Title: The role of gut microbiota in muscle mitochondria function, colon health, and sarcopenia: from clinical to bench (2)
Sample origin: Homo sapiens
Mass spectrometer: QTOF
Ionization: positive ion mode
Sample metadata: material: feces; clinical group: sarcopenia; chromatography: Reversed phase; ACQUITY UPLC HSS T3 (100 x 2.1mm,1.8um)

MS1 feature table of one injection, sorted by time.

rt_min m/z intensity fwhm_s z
3.11 169.085 6.8e2 12 -
3.11 403.270 5.6e2 4 -
3.11 251.023 5.4e2 3 -
3.11 171.101 5.1e2 19 -
3.11 81.034 5.0e2 47 -
3.11 120.081 4.8e2 3 -
3.11 221.997 3.8e2 2 -
3.11 201.197 3.3e2 2 -
3.11 155.107 3.3e2 12 -
3.11 235.095 3.2e2 2 -
3.11 350.207 2.9e2 2 -
3.12 265.105 1.1e3 17 -
3.12 207.101 1.0e3 17 -
3.12 344.185 9.8e2 3 -
3.12 230.129 7.4e2 4 -
3.12 109.064 6.6e2 22 -
3.12 232.028 4.8e2 2 -
3.12 191.001 4.1e2 2 -
3.12 77.039 2.9e2 3 -
3.13 160.076 1.2e3 5 -
3.13 267.121 1.1e3 20 -
3.13 231.170 9.5e2 3 -
3.13 87.044 6.1e2 57 -
3.13 141.091 5.2e2 49 -
3.13 130.065 4.8e2 12 -
3.13 239.136 4.3e2 2 -
3.13 238.108 3.7e2 2 -
3.14 219.113 1.6e3 3 -
3.14 383.232 8.3e2 4 -
3.14 233.091 7.6e2 3 -
3.14 113.060 6.3e2 22 -
3.14 127.075 5.4e2 23 -
3.14 252.159 4.3e2 2 -
3.14 123.081 3.4e2 5 -
3.14 241.100 2.7e2 2 -
3.15 215.175 1.1e3 3 -
3.15 99.044 8.9e2 24 -
3.15 340.175 6.6e2 9 -
3.15 237.157 4.7e2 2 -
3.15 306.159 4.6e2 4 -
3.15 71.050 3.0e2 7 -
3.16 501.302 6.2e2 3 -
3.16 289.939 2.7e2 4 -
3.17 227.127 1.0e3 20 -
3.17 244.097 4.0e2 2 -
3.18 95.049 6.8e2 25 -
3.19 252.124 7.0e2 3 -
3.19 215.126 5.7e2 13 -
3.19 53.019 4.2e2 17 -
3.19 486.259 9.9e2 3 -
3.19 169.122 4.8e2 21 -
3.19 86.061 3.0e2 2 -
3.20 338.967 3.4e2 4 -
3.20 307.116 3.4e2 13 -
3.20 281.100 2.5e2 3 -
3.21 340.259 5.4e2 6 -
3.21 253.143 5.0e2 21 -
3.21 262.119 4.3e2 2 -
3.21 302.206 4.0e2 4 -
3.21 243.119 3.7e2 3 -
3.21 191.022 3.1e2 2 -
3.23 209.117 1.1e3 19 -
3.23 249.111 5.2e2 14 -
3.23 241.100 4.2e2 4 -
3.23 512.318 4.0e2 3 -
3.23 303.170 3.6e2 3 -
3.23 74.932 2.8e2 5 -
3.24 183.101 1.0e3 17 -
3.24 185.117 8.1e2 5 -
3.24 446.259 6.7e2 2 -
3.24 111.044 3.7e2 20 -
3.24 215.175 1.1e3 3 -
3.24 453.210 1.1e3 3 -
3.24 165.090 9.3e2 19 -
3.24 415.253 7.9e2 3 -
3.24 79.055 4.8e2 20 -
3.24 237.156 4.8e2 2 -
3.24 107.086 4.5e2 16 -
3.24 145.133 4.4e2 5 -
3.24 283.112 3.9e2 3 -
3.24 383.073 3.4e2 3 -
3.24 345.097 3.2e2 3 -
3.25 280.191 7.3e2 3 -
3.25 417.187 5.1e2 3 -
3.25 239.089 4.4e2 5 -
3.25 123.081 3.6e2 5 -
3.25 77.038 3.3e2 5 -
3.26 225.111 1.5e3 20 -
3.26 81.070 7.1e2 22 -
3.26 359.228 6.0e2 3 -
3.26 191.107 4.9e2 16 -
3.26 239.126 4.4e2 7 -
3.26 85.065 3.9e2 20 -
3.26 83.050 3.2e2 5 -
3.27 269.137 7.0e2 16 -
3.27 93.070 4.7e2 12 -
3.27 281.136 4.5e2 10 -
3.27 181.123 3.8e2 5 -
3.27 139.075 3.4e2 11 -
3.28 328.211 1.3e3 2 -
3.28 175.111 8.0e2 2 -
3.28 91.055 6.8e2 4 -
3.28 71.050 6.7e2 2 -
3.28 245.096 5.8e2 2 -
3.28 149.096 4.6e2 17 -
3.28 151.112 3.6e2 2 -
3.29 332.210 1.2e3 2 -
3.29 282.191 6.4e2 2 -
3.30 293.100 1.1e3 4 -
3.30 137.060 3.6e2 25 -
3.31 302.207 3.6e2 3 -
3.32 383.206 3.6e2 2 -
3.33 262.981 4.4e2 5 -
3.33 431.181 3.2e2 2 -
3.34 120.081 5.0e2 4 -
3.35 270.206 1.1e3 4 -
3.35 185.116 3.8e2 3 -
3.36 250.180 1.2e3 4 -
3.36 359.228 4.2e2 2 -
3.37 332.210 6.7e2 4 -
3.37 191.022 2.9e2 9 -
3.38 347.123 1.3e3 3 -
3.38 98.961 3.5e2 3 -
3.38 488.275 2.9e2 3 -
3.38 497.235 7.4e2 3 -
3.38 456.249 5.5e2 6 -
3.38 475.259 4.2e2 7 -
3.39 490.286 5.3e2 2 -
3.39 474.756 2.7e2 2 -
3.40 305.160 5.5e2 4 -
3.40 144.081 3.3e2 4 -
3.41 115.076 4.5e2 2 -
3.41 213.044 3.6e2 3 -
3.41 316.223 3.4e2 2 -
3.42 486.259 1.0e3 5 -
3.42 374.229 9.1e2 3 -
3.42 302.207 5.5e2 3 -
3.42 122.965 2.2e2 5 -
3.43 184.144 8.9e2 3 -
3.43 308.222 4.8e2 2 -
3.43 72.081 4.6e2 10 -
3.43 322.203 3.5e2 9 -
3.43 130.159 2.6e2 2 -
3.44 314.175 1.3e3 3 -
3.44 474.258 5.2e2 20 -
3.44 70.981 3.8e2 9 -
3.44 141.090 2.8e2 8 -
3.45 232.154 1.6e3 3 -
3.45 577.232 1.6e3 3 -
3.45 342.201 8.8e2 3 -
3.45 165.091 8.2e2 23 -
3.45 293.100 5.5e2 2 -
3.45 555.249 4.6e2 2 -
3.45 472.243 3.2e2 8 -
3.45 93.070 3.0e2 4 -
3.46 254.136 1.2e3 3 -
3.46 214.144 7.8e2 2 -
3.46 184.097 6.8e2 4 -
3.46 70.065 2.6e2 3 -
3.46 136.922 2.3e2 3 -
3.47 208.170 4.8e2 3 -
3.47 676.244 4.0e2 3 -
3.47 159.992 3.7e2 3 -
3.48 330.202 1.1e3 4 -
3.48 338.967 3.0e2 3 -
3.48 205.170 2.6e2 3 -
3.48 267.158 3.1e2 4 -
3.49 139.123 1.4e3 10 -
3.49 126.092 4.4e2 2 -
3.49 262.981 3.6e2 3 -
3.50 202.086 1.5e3 3 -
3.50 386.217 5.6e2 4 -
3.50 308.222 4.6e2 2 -
3.50 323.147 3.8e2 6 -
3.51 472.279 9.1e2 7 -
3.51 283.115 5.5e2 17 -
3.51 312.191 5.0e2 5 -
3.51 318.181 4.8e2 3 -
3.52 271.039 8.5e2 3 -
3.52 210.111 7.2e2 2 -
3.52 541.260 6.0e2 2 -
3.52 283.094 4.5e2 4 -
3.53 209.117 1.6e3 12 -
3.53 421.069 1.4e3 2 -
3.53 236.029 1.1e3 3 -
3.53 245.186 1.1e3 5 -
3.53 121.101 1.0e3 3 -
3.53 211.039 9.5e2 2 -
3.53 132.045 8.4e2 3 -
3.53 191.107 6.6e2 6 -
3.53 170.117 6.2e2 2 -
3.53 290.033 6.0e2 3 -
3.53 149.096 4.0e2 12 -
3.53 625.340 2.9e2 2 -
3.53 227.127 1.5e3 22 -
3.53 106.505 1.4e3 3 -
3.53 344.254 8.8e2 5 -
3.53 304.998 7.0e2 3 -
3.53 91.055 5.8e2 39 -
3.53 118.065 5.1e2 3 -
